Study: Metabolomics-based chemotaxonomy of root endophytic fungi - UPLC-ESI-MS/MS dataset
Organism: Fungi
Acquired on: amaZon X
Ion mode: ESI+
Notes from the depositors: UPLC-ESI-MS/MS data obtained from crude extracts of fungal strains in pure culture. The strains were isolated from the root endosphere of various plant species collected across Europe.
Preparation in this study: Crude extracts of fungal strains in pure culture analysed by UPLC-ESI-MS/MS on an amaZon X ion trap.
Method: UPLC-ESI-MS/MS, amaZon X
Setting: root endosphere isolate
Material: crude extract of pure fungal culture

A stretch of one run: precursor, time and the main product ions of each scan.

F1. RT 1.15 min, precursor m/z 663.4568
#	m/z	rel. int.
1	607.2905	100
2	551.2717	54
3	608.2950	43
4	552.2860	17
5	495.1859	8
6	496.3089	7
7	606.2622	5
8	644.7367	4
9	553.2488	3
10	552.8134	3

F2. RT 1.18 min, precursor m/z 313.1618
#	m/z	rel. int.
1	236.0502	100
2	296.0603	27
3	294.0338	18
4	294.9976	18
5	125.0532	14
6	240.0852	13
7	109.0867	13
8	210.0529	10
9	103.0986	10
10	138.0927	9

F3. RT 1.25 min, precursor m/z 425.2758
#	m/z	rel. int.
1	409.0835	100
2	338.1436	96
3	406.0916	92
4	407.9150	87
5	407.1252	86
6	391.0835	84
7	379.1953	69
8	380.9330	65
9	278.1703	60
10	139.0151	53

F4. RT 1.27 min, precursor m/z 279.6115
#	m/z	rel. int.
1	260.0734	100
2	260.9910	29
3	205.0433	28
4	263.0424	20
5	220.0959	20
6	278.0327	20
7	262.0674	15
8	161.0997	12
9	109.1264	11
10	179.9688	10

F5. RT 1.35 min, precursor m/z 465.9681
#	m/z	rel. int.
1	434.0919	100
2	402.0760	41
3	403.0292	18
4	435.0494	14
5	447.9843	12
6	447.0404	11
7	416.0688	10
8	436.1609	8
9	404.0220	7
10	406.0486	6

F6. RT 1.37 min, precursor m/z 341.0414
#	m/z	rel. int.
1	325.0049	100
2	321.1374	73
3	322.0814	54
4	240.0216	45
5	243.0844	44
6	324.0516	44
7	180.9382	33
8	111.1181	27
9	296.1069	27
10	163.1755	24

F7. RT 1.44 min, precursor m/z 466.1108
#	m/z	rel. int.
1	434.0944	100
2	402.0510	71
3	435.1614	19
4	416.1062	17
5	448.0955	15
6	403.0973	14
7	384.1667	10
8	420.9750	10
9	449.0439	7
10	410.9627	7

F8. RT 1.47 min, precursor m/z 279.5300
#	m/z	rel. int.
1	260.0819	100
2	261.0727	38
3	277.9979	21
4	263.1555	20
5	180.0537	16
6	219.0323	16
7	262.0520	15
8	149.0325	15
9	251.1653	11
10	172.9905	10

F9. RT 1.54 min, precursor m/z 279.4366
#	m/z	rel. int.
1	260.0205	100
2	263.1945	25
3	180.0453	24
4	262.7859	21
5	205.1181	20
6	262.0702	20
7	232.0453	18
8	204.8960	18
9	204.0523	12
10	219.0535	12

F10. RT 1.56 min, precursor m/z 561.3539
#	m/z	rel. int.
1	542.9211	100
2	544.8508	92
3	544.0269	89
4	543.2540	83
5	527.9283	69
6	542.0358	67
7	445.0411	61
8	499.0865	56
9	462.0480	52
10	498.4602	44

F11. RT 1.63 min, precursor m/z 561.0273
#	m/z	rel. int.
1	543.1459	100
2	544.1200	73
3	541.9631	56
4	525.9072	48
5	516.1050	43
6	409.0179	38
7	550.8467	37
8	373.9059	35
9	268.0842	33
10	538.7947	33

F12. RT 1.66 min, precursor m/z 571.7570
#	m/z	rel. int.
1	441.9438	100
2	552.8820	49
3	541.8584	37
4	561.3154	35
5	554.0636	33
6	534.6654	32
7	554.9384	30
8	552.0594	29
9	428.8969	27
10	553.7225	27
